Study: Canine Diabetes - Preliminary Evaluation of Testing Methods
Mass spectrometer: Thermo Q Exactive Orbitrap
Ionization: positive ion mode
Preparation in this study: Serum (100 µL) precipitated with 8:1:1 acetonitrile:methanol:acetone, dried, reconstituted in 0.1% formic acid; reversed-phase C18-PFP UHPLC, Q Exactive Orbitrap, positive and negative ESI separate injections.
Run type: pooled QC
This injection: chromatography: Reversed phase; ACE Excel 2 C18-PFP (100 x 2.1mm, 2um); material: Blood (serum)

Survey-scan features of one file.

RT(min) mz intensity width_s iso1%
7.09 113.0596 7.7e5 2 5
7.09 126.0387 3.1e5 2 -
7.10 160.0965 1.5e6 2 8
7.10 140.5518 3.2e5 2 -
7.10 142.0861 3.2e5 2 -
7.11 91.0273 1.5e6 208 -
7.11 231.1197 7.9e5 2 10
7.11 209.1378 7.1e5 2 11
7.11 201.1093 4.1e5 2 10
7.12 214.0891 2.8e5 2 14
7.13 158.1173 4.4e5 2 9
7.13 162.0491 1.6e6 2 14
7.13 220.1174 1.4e6 2 10
7.13 167.0699 1.4e6 2 9
7.13 225.0728 8.7e5 2 11
7.13 150.5411 7.5e5 2 12
7.13 141.5358 5.0e5 2 -
7.13 203.0909 4.9e5 2 10
7.13 230.1383 2.7e5 2 9
7.14 139.0752 8.2e5 2 9
7.14 399.2342 2.6e5 2 20
7.16 88.0232 2.7e5 3 -
7.16 261.1438 3.1e5 2 14
7.16 99.0138 2.9e5 10 -
7.17 275.1094 2.7e5 2 -
7.17 255.1332 2.6e5 2 14
7.19 89.5067 9.8e5 1 -
7.19 196.0600 4.6e5 2 -
7.19 121.0283 3.7e5 2 6
7.19 231.1698 4.9e5 2 13
7.20 92.5222 5.9e5 127 -
7.21 267.1697 3.4e5 2 14
7.22 88.0232 2.5e5 4 -
7.22 82.0222 4.2e5 11 -
7.22 197.0666 7.0e5 2 7
7.23 351.5239 2.8e5 2 52
7.23 181.0832 2.1e5 2 -
7.25 145.0350 1.2e6 146 -
7.26 139.0752 5.2e5 2 10
7.26 192.0685 4.3e5 2 -
7.26 196.0964 3.0e5 2 10
7.28 99.0138 2.8e5 4 -
7.29 158.1173 1.7e6 2 8
7.29 166.0860 1.8e6 2 10
7.30 82.0221 4.3e5 5 -
7.30 99.0138 2.7e5 1 -
7.30 191.1274 6.1e5 2 8
7.30 173.1169 5.8e5 2 10
7.30 155.1063 4.2e5 2 9
7.30 159.1013 3.4e5 2 8
7.30 135.5542 2.3e5 2 -
7.30 156.0672 2.3e5 2 16
7.31 181.0831 8.9e5 2 8
7.31 141.0907 5.0e5 2 8
7.31 89.5067 1.0e6 6 -
7.31 127.0388 2.5e5 2 -
7.32 127.0752 2.8e5 3 -
7.32 276.1354 3.5e5 2 15
7.32 300.2009 1.8e6 2 15
7.32 305.1563 7.7e5 2 13
7.32 283.1744 6.7e5 2 13
7.33 153.1271 6.1e5 2 11
7.33 155.0775 2.6e5 2 17
7.34 261.1438 1.8e6 2 12
7.34 253.1174 2.2e5 2 16
7.35 192.1379 6.1e5 4 13
7.36 191.1274 8.8e5 2 6
7.36 173.1169 7.0e5 2 9
7.36 155.1063 5.2e5 2 10
7.37 203.0534 1.0e6 2 6
7.37 254.1355 6.9e5 1 13
7.37 213.1093 3.4e5 1 8
7.37 171.5526 1.3e6 2 15
7.37 182.0686 4.7e5 2 -
7.37 160.0446 4.2e5 2 -
7.37 151.0395 2.9e5 2 19
7.38 115.0753 3.1e5 3 8
7.38 302.1953 2.5e5 2 17
7.38 236.1276 2.7e5 2 17
7.41 253.1638 3.9e5 2 12
7.41 270.1904 3.4e5 2 10
7.41 275.1457 3.4e5 2 12
7.42 295.0053 2.1e5 5 14
7.42 89.5067 1.1e6 8 -
7.42 196.0600 6.7e5 2 10
7.42 121.0282 2.6e5 2 -
7.43 197.1280 5.0e5 2 11
7.44 239.0884 5.1e5 2 10
7.44 217.1065 4.8e5 2 10
7.44 202.0857 3.7e5 2 21
7.44 148.5436 3.4e5 2 -
7.44 234.1329 3.3e5 2 9
7.44 169.0568 2.9e5 2 15
7.44 126.0570 2.8e5 2 -
7.45 314.1801 3.6e5 2 14
7.45 319.1355 2.6e5 2 14
7.45 159.1013 6.0e5 2 10
7.45 140.0542 2.8e5 2 -
7.46 191.1274 2.6e5 2 -
7.46 152.0703 2.5e5 2 -
7.46 231.1698 1.2e6 2 12
7.46 223.1071 5.5e5 2 12
7.46 181.0604 4.5e5 2 10
7.47 213.0728 1.6e6 2 10
7.47 144.5411 1.3e6 2 -
7.47 209.1280 1.0e6 2 11
7.47 135.5359 7.9e5 2 -
7.47 115.0388 6.1e5 2 7
7.47 152.0360 7.7e5 2 14
7.47 270.0642 2.8e5 2 10
7.47 136.1119 2.6e5 3 11
7.47 140.5281 2.6e5 2 -
7.47 242.1380 2.5e5 2 -
7.47 276.1798 2.2e5 2 17
7.48 160.1329 5.6e5 2 10
7.49 233.0948 3.6e5 11 -
7.50 239.0883 1.6e6 1 12
7.50 143.0454 5.0e5 2 -
7.50 217.1065 3.0e5 2 10
7.50 154.0516 1.4e6 2 14
7.50 224.0800 8.3e5 1 23
7.50 284.0799 4.6e5 2 11
7.50 134.5550 2.6e5 2 -
7.52 149.1170 1.7e6 10 8
7.52 173.0298 4.7e5 158 -
7.52 179.5808 3.1e5 2 19
7.52 191.1274 2.7e5 3 9
7.52 173.1169 2.6e5 3 -
7.52 229.1176 2.2e5 2 -
7.52 89.5067 1.2e6 2 -
7.52 349.1824 6.7e5 2 17
7.52 156.1016 4.8e5 2 8
7.53 327.2004 5.0e5 2 18
7.53 245.1351 4.8e5 2 9
7.53 244.6626 4.1e5 2 22
7.53 223.1535 4.1e5 2 12
7.54 141.0908 7.8e5 2 10
7.54 153.0907 3.4e5 2 11
7.54 217.0967 2.2e5 2 15
7.54 159.1013 4.4e5 2 8
7.54 140.0542 2.4e5 2 -
7.55 214.1067 3.5e5 2 -
7.55 232.1174 2.7e5 2 13
7.55 153.0438 1.8e6 2 16
7.55 149.0595 5.9e5 2 10
7.55 141.5359 4.3e5 2 -
7.55 245.1125 4.2e5 2 11
7.55 161.0300 2.9e5 2 18
7.55 203.0910 8.7e5 2 11
7.55 391.1353 6.4e5 2 20
7.55 167.0699 3.5e5 2 -
7.55 121.0646 3.0e5 2 -
7.55 226.1068 2.5e5 2 12
7.55 155.1063 2.2e5 4 -
7.56 216.1225 1.8e6 3 12
7.58 89.5067 1.1e6 3 -
7.58 146.0597 5.4e5 2 -
7.58 224.0911 3.6e5 2 10
7.59 199.0961 3.3e5 2 10
7.59 131.1065 2.5e5 9 -
7.59 156.0490 1.3e6 2 13
7.59 144.5411 6.2e5 2 -
7.59 213.0728 5.4e5 2 8
7.59 135.5359 4.5e5 2 -
7.59 115.0388 4.4e5 2 6
7.59 115.0753 4.1e5 3 8
7.59 190.1070 3.0e5 2 11
7.59 73.0648 2.4e5 9 -
7.60 129.0546 2.7e5 2 -
7.60 82.0222 4.6e5 16 -
7.60 157.0857 1.1e6 2 8
7.60 179.0675 7.4e5 2 10
7.60 174.1121 7.1e5 2 10
7.60 202.1433 3.7e5 2 13
7.61 139.0751 2.7e5 2 -
7.61 129.0908 8.3e5 2 8
7.61 82.0221 4.3e5 3 -
7.63 230.0973 1.4e6 2 20
7.63 207.1095 1.4e6 2 -
7.63 205.4031 4.2e5 2 -
7.63 204.7863 3.6e5 2 -
7.63 142.5389 2.8e5 2 -
7.63 292.0672 2.2e5 2 -
7.63 111.5407 8.9e5 3 -
7.63 243.0528 6.2e5 2 -
7.63 190.0839 4.2e5 2 -
7.63 224.0703 3.0e5 2 -
7.63 412.2050 1.0e6 1 36
7.63 162.1099 5.1e5 2 -
7.63 147.0663 2.8e5 2 -
7.63 314.2165 2.7e5 2 -
7.63 249.0600 2.4e5 2 -
7.63 163.0945 2.4e5 2 -
7.64 132.0808 1.6e6 2 13
7.64 118.0649 1.0e6 2 -
7.64 392.1882 6.8e5 2 37
7.64 143.0723 6.4e5 2 12
7.64 74.0235 5.8e5 2 12
7.64 134.0929 2.7e5 2 -
7.64 160.0755 1.2e6 2 13
7.64 117.0563 9.6e5 2 11
7.64 144.0806 7.8e5 2 -
7.64 221.0923 4.6e5 2 -
7.64 170.0602 3.7e5 2 -
7.64 115.0532 3.5e5 2 -
7.64 447.1324 2.9e5 2 -
7.64 157.0758 2.4e5 2 -
7.64 237.0862 2.2e5 1 -
7.64 204.0900 2.2e5 1 -
7.64 163.0520 1.0e6 2 -
7.64 289.0490 8.8e5 2 21
7.64 79.0178 8.7e5 2 -
7.64 151.0349 2.6e5 55 -
7.65 151.5441 5.0e5 2 19
7.65 217.0964 1.3e6 2 18
7.65 358.2058 4.7e5 2 17
7.65 220.1160 3.0e5 1 -
7.65 363.1619 3.0e5 1 -
7.65 149.0597 2.2e5 2 -
7.65 153.0437 8.7e5 2 16
7.65 223.0359 6.8e5 2 -
7.65 113.0353 2.8e5 4 -
7.66 88.0232 3.0e5 25 -
7.66 162.0494 2.3e5 1 -
7.66 216.1221 7.6e5 2 11
7.66 99.0138 3.2e5 14 -
7.67 82.0221 4.2e5 2 -
7.68 245.1851 2.4e5 2 17
7.68 89.5067 1.1e6 4 -
7.68 124.0756 5.5e5 2 -
7.69 135.5360 1.5e6 2 -
7.69 147.5456 1.2e6 2 -
7.69 192.0538 1.1e6 1 18
7.69 127.0752 1.1e6 2 7
7.69 109.0648 7.2e5 2 8
7.69 111.0436 6.4e5 2 6
7.69 126.5306 5.9e5 2 -
7.69 268.0259 4.4e5 2 15
7.69 204.1226 3.9e5 2 -
7.69 144.5412 3.3e5 2 -
7.69 212.5670 3.0e5 1 21
7.69 211.0363 2.7e5 2 7
7.69 167.5571 9.9e5 2 16
7.69 252.0536 7.4e5 2 12
7.69 156.0491 6.3e5 1 12
7.70 264.1416 3.4e5 1 14
7.70 261.1226 5.4e5 2 16
7.70 393.2084 5.1e5 2 21
7.70 371.2266 4.3e5 2 20
7.70 215.1247 3.5e5 6 -
7.71 79.0178 4.8e5 3 -
7.72 82.0221 4.9e5 2 -
7.72 102.0608 2.2e5 10 -
7.74 303.1906 7.1e5 2 16
7.74 111.1166 5.9e5 2 9
7.74 174.1122 5.2e5 2 10
7.74 82.0221 5.0e5 2 -
7.74 171.1011 1.8e6 2 9
7.74 155.0595 3.0e5 2 19
7.74 153.0907 3.0e5 2 8
7.74 211.0937 2.5e5 2 -
7.75 229.0942 4.8e5 2 13
7.76 295.1281 7.1e5 2 14
7.76 155.1063 3.2e5 2 9
7.76 173.1168 2.5e5 2 12
7.76 191.1273 2.5e5 2 -
7.77 111.0803 2.4e5 3 11
7.77 129.0908 1.6e6 2 8
7.77 289.1614 3.0e5 3 15
7.77 145.5622 2.7e5 2 -
7.77 134.0543 2.5e5 2 -
7.77 284.2061 2.3e5 2 17
7.77 267.1795 3.4e5 3 15
7.78 372.1854 2.9e5 2 15
7.78 138.0911 1.5e6 3 8
7.80 217.1065 1.3e6 2 11
7.80 178.0621 3.7e5 2 18
7.80 157.5489 3.4e5 2 13
7.81 228.0625 1.0e6 2 11
7.81 158.0961 6.0e5 3 14
7.81 146.0597 4.6e5 2 13
7.82 130.1588 1.2e6 3 8
7.82 89.5067 1.2e6 11 -
7.82 402.2325 4.0e5 2 20
7.83 82.0220 5.3e5 1 -
7.83 82.5371 5.2e5 14 -
7.85 156.1017 7.7e5 2 10
7.85 244.1537 5.9e5 2 15
7.85 155.0699 4.6e5 2 9
7.85 143.0701 1.2e6 2 6
7.85 125.0596 6.4e5 2 7
7.85 129.5360 5.1e5 2 -
7.85 82.0221 5.0e5 3 -
7.85 141.5457 4.0e5 2 -
7.85 437.2351 3.7e5 2 19
7.85 161.0806 3.4e5 2 6
7.85 415.2529 3.1e5 2 23
7.86 161.5570 4.8e5 2 16
7.86 240.0537 3.7e5 2 12
7.86 243.1332 3.7e5 2 13
7.86 120.5306 2.3e5 2 -
7.86 267.1196 2.7e5 2 13
7.88 173.1169 7.9e5 2 10
7.88 218.1746 4.0e5 2 13
7.88 209.0781 2.4e5 2 -
7.88 155.1063 4.8e5 2 10
7.88 180.0701 9.7e5 2 19
7.88 190.1435 2.4e5 2 13
7.88 168.5618 2.3e5 1 -
7.89 79.0178 5.2e5 3 -
7.89 167.0525 9.4e5 2 12
7.89 158.0470 4.8e5 2 23
7.89 379.2022 4.3e5 3 44
7.90 276.1798 9.2e5 2 16
7.90 164.5568 2.9e5 2 -
7.90 262.1646 2.2e5 1 -
7.90 155.5514 1.4e6 2 16
7.90 248.1485 1.2e6 2 12
7.90 199.9871 5.8e5 158 -
7.90 171.9925 5.5e5 191 -
7.90 177.0907 5.0e5 2 11
7.90 167.0595 3.1e5 2 21
7.91 176.0647 7.7e5 2 18
7.91 99.0138 2.7e5 7 -
7.91 91.0242 2.9e5 202 -
7.92 89.5067 1.1e6 4 -
7.92 82.0221 4.9e5 4 -
7.93 245.1853 1.4e6 2 13
7.93 268.1536 1.3e6 2 16
7.93 155.0124 3.1e5 2 -
7.93 158.5223 2.2e5 2 16
7.94 171.0493 1.2e6 2 18
7.94 196.0389 1.1e6 2 7
7.94 216.1378 8.8e5 2 15
7.94 159.5414 7.1e5 2 14
7.94 219.5517 4.4e5 1 21
7.94 259.0383 3.3e5 2 13
7.94 118.0650 3.0e5 2 -
7.94 162.0547 2.2e5 2 -
7.94 208.1327 2.8e5 2 -
7.94 381.1146 2.6e5 2 17
7.95 241.5647 3.6e5 2 21
7.95 337.0884 2.9e5 4 17
7.95 416.2117 2.4e5 2 21
7.95 287.0994 1.2e6 2 16
7.95 172.5491 1.5e6 2 17
7.95 130.0496 4.5e5 2 -
7.95 180.5353 3.4e5 2 21
7.96 193.0624 1.6e6 2 21
7.96 181.5544 7.4e5 2 18
7.96 155.0700 6.5e5 2 8
7.96 328.2321 3.1e5 3 18
7.97 201.1117 8.0e5 2 12
7.97 114.1276 5.9e5 2 9
7.97 219.1222 4.9e5 2 10
7.97 446.2588 3.1e5 2 20
7.97 149.5515 3.0e5 1 -
7.97 192.1049 2.9e5 2 -
7.97 183.1012 2.9e5 2 13
7.97 188.0703 5.6e5 2 12
7.97 515.2624 5.5e5 2 32
7.98 79.0178 5.1e5 3 -
7.98 151.5490 1.6e6 2 13
7.98 142.5437 1.4e6 2 -
7.98 476.3059 1.3e6 2 25
7.98 129.0545 5.3e5 2 6
7.98 111.0435 3.3e5 1 8
7.98 222.1331 3.1e5 2 -
7.98 284.0797 2.7e5 2 12
7.98 127.0752 2.5e5 3 -
7.98 481.2614 2.4e5 2 27
7.98 285.0991 3.3e5 3 16
7.98 224.0800 3.1e5 1 18
8.00 246.1694 1.5e6 3 11
8.00 213.1116 3.7e5 2 12
8.00 250.0638 3.7e5 2 13
8.00 79.0178 4.1e5 1 -
8.01 139.0751 8.0e5 2 9
8.01 265.1540 2.4e5 2 18
8.02 267.1197 2.4e5 2 13
8.02 155.1175 4.9e5 2 10
8.02 141.0907 4.0e5 2 9
8.02 79.0178 4.4e5 3 -
8.04 239.0884 3.2e5 3 13
8.04 155.1065 2.9e5 2 10
8.04 89.5067 1.2e6 9 -
8.04 82.0222 5.8e5 12 -
8.04 102.0064 2.3e5 10 -
8.05 174.1122 6.5e5 2 9
8.05 128.1068 2.8e5 2 -
8.05 211.1435 2.8e5 2 11
8.05 102.0609 2.6e5 21 -
8.06 82.5371 4.8e5 13 -
8.06 167.0330 2.9e5 2 14
8.06 144.0204 2.9e5 2 -
8.06 227.1271 8.3e5 2 11
8.06 149.0231 7.6e5 2 9
8.06 245.1378 5.4e5 2 12
8.06 171.5645 5.3e5 2 18
8.06 243.1333 4.0e5 2 13
